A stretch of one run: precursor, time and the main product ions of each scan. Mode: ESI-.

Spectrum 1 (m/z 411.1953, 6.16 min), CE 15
strong (>30%): 237.144 411.192
medium (5-30%): 81.955 82.067 85.029 129.022 136.056 157.067 160.038 161.057 162.056 163.113 217.057 217.120 219.133 227.069 227.079 232.140 235.134 246.066 260.105 314.766 317.171 321.079 323.032 344.148 345.057 345.167 346.163 347.176 351.164 366.108 367.150 382.133 393.182 398.113

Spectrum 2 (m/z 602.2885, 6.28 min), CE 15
strong (>30%): 602.289
weak (<5%): 96.961 113.025 141.937 172.952 191.104 235.100 270.949 272.009 289.065 303.925 304.109 312.093 313.034 327.652 328.144 348.111 357.030 357.170 361.094 386.129 424.324 444.180 459.168 465.262 495.416 513.130 515.027 517.184 536.314 544.264 552.328 557.183 560.103 560.677 587.974

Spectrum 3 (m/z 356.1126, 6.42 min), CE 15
strong (>30%): 276.157 356.113
medium (5-30%): 135.044 277.161

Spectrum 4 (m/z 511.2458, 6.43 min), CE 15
strong (>30%): 335.218
medium (5-30%): 85.029 113.025 336.222 511.244
weak (<5%): 137.063

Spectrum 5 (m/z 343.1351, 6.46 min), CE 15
strong (>30%): 167.107
medium (5-30%): 113.025 168.110
weak (<5%): 85.029

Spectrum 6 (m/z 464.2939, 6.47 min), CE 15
strong (>30%): 464.295
medium (5-30%): 328.225 329.158
weak (<5%): 85.029 100.933 144.083 158.120 162.045 172.013 187.006 193.094 207.102 221.083 235.091 259.172 272.124 286.147 287.143 287.218 289.179 291.122 328.206 330.001 331.096 357.056 358.059 372.085 375.210 386.242 387.107 405.926 408.984 418.283 443.524 443.991 461.825

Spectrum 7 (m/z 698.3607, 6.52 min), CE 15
strong (>30%): 113.093 128.034 195.094 215.011 246.074 358.100 385.164 429.210 479.240 653.703 698.363
medium (5-30%): 73.031 113.027 117.018 138.018 144.922 186.855 191.987 226.072 296.126 297.304 324.130 359.086 369.126 439.177 443.103 494.063 498.160 522.096 546.196 590.998 607.640 631.333 653.133 663.185 680.348

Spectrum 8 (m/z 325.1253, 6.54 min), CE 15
strong (>30%): 149.096
medium (5-30%): 183.010
weak (<5%): 113.024 150.101

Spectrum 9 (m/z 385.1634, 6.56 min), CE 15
strong (>30%): 385.163
medium (5-30%): 85.030 96.960 167.108 317.169 341.139 342.143 343.139
weak (<5%): 95.013 103.008 124.009 129.017 135.045 143.106 145.028 147.030 169.122 174.104 193.039 197.061 199.122 210.116 212.078 212.134 216.122 243.881 243.901 261.069 266.187 303.842 318.174 319.182 319.737 356.357 367.125 368.173

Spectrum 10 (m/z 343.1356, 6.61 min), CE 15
strong (>30%): 167.107
medium (5-30%): 131.035 168.112 183.012 301.082
weak (<5%): 95.051 117.017 238.047 300.092

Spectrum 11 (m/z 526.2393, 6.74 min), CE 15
strong (>30%): 446.285 526.239
medium (5-30%): 447.287 448.291

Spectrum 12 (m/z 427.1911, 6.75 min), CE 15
strong (>30%): 113.024 123.046 141.090 154.094 165.127 176.047 193.159 209.153 227.071 237.152 241.126 251.165 252.164 297.148 386.170 409.190 427.189
medium (5-30%): 67.019 116.929 159.045 160.054 160.076 167.103 205.052 227.106 227.884 255.194 262.204 302.103 336.158 346.199 353.844 368.052 371.242 381.255 384.258

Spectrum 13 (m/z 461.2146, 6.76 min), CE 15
strong (>30%): 461.214
medium (5-30%): 84.022 110.040 111.045 113.025 142.965 175.022 221.117 237.148 243.067 243.098 243.139 258.185 274.219 280.197 284.096 285.110 285.146 285.200 286.142 287.088 287.129 288.089 307.975 357.159 361.335 373.093 387.180 387.247 392.879 398.305 400.282 403.949 414.216 445.114 445.213

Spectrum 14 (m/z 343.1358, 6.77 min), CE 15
strong (>30%): 167.107
medium (5-30%): 85.030 113.023 165.979 166.094 168.109

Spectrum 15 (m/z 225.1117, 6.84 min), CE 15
strong (>30%): 96.961 135.082 137.094 137.097 165.127 183.137
medium (5-30%): 101.061 164.868 166.127 168.865 184.129 207.101 209.116

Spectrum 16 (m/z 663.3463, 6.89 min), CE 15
strong (>30%): 331.172
medium (5-30%): 332.175

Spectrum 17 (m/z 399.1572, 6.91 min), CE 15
strong (>30%): 331.172
medium (5-30%): 332.176

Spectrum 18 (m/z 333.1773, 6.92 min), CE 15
strong (>30%): 113.022 157.124 175.077 333.177
medium (5-30%): 75.010 76.013 83.051 146.036 148.052 149.908 153.128 154.915 156.888 161.059 162.065 164.098 173.007 174.865 191.970 199.851 200.953 207.859 225.863 236.074 242.098 243.881 254.087 256.054 257.082 264.169 289.099 289.136 291.031 293.088 293.187 314.174

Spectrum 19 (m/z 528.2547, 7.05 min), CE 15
strong (>30%): 448.300 449.303 528.254
weak (<5%): 450.306

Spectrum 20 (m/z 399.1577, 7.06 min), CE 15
strong (>30%): 331.172 332.176
medium (5-30%): 71.889 147.045 167.948 218.090 218.940 223.168 232.877 244.837 247.270 269.084 292.058 331.927 333.306 335.229 382.271 397.337
weak (<5%): 75.009 169.125 313.161 340.087 353.063 355.170

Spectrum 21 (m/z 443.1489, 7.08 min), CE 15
strong (>30%): 179.143 223.132 267.121
medium (5-30%): 85.030 113.024 180.146 193.034 224.135
weak (<5%): 163.111

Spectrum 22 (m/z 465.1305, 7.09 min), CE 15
strong (>30%): 75.009 85.029 113.024 245.114 287.198 347.217 447.232
medium (5-30%): 405.224

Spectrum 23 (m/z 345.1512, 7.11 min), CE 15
strong (>30%): 169.123
medium (5-30%): 95.952 100.931 116.929 127.111 131.049 145.030 145.049 171.039 194.039 208.961 211.023 212.818 218.152 228.845 236.044 245.067 299.186 316.147 330.172

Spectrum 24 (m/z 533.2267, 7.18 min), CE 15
strong (>30%): 465.240
medium (5-30%): 99.006 109.065 164.072 165.088 171.104 192.931 194.906 200.029 229.083 243.137 245.112 249.111 285.179 289.211 290.941 294.968 339.766 359.263 360.111 366.941 375.779 383.234 397.991 400.073 423.002 425.220 447.116 451.868 464.226 465.124 466.245 467.218 467.251 488.233 533.233

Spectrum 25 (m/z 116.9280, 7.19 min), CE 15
strong (>30%): 99.925
medium (5-30%): 60.379 61.685 100.925 116.927

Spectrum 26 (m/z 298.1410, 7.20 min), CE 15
strong (>30%): 130.082 144.957 185.056 298.141
medium (5-30%): 83.050 92.929 113.097 138.970 146.037 148.899 151.087 151.923 159.046 163.097 195.103 212.045 215.069 230.113 233.189 237.093 238.154 253.178 256.135

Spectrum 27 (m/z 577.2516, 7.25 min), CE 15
strong (>30%): 495.285 532.246
medium (5-30%): 85.027 110.954 116.931 170.941 177.093 183.067 197.920 206.896 299.065 369.166 377.272 398.233 401.225 403.238 427.122 439.121 448.002 458.197 486.238 486.250 493.220 494.211 496.282 496.293 509.219 509.267 510.195 511.179 511.243 515.239 533.253 534.250 577.260
weak (<5%): 375.169

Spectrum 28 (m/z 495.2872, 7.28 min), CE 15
strong (>30%): 495.287
weak (<5%): 75.008 85.030 113.024 477.277

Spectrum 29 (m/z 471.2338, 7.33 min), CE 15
strong (>30%): 96.959 295.223 471.235
medium (5-30%): 99.007 106.980 111.003 113.023 133.015 182.939 193.035 226.875 263.877 268.865 269.037 271.087 275.034 297.197 311.220 312.840 334.193 337.132 344.173 347.219 351.157 352.171 362.743 372.207 388.858 403.105 413.207 429.262 440.735

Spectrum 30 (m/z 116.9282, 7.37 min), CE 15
strong (>30%): 99.927 116.927
medium (5-30%): 99.921 100.924 100.928

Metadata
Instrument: Waters SYNAPT G2-S
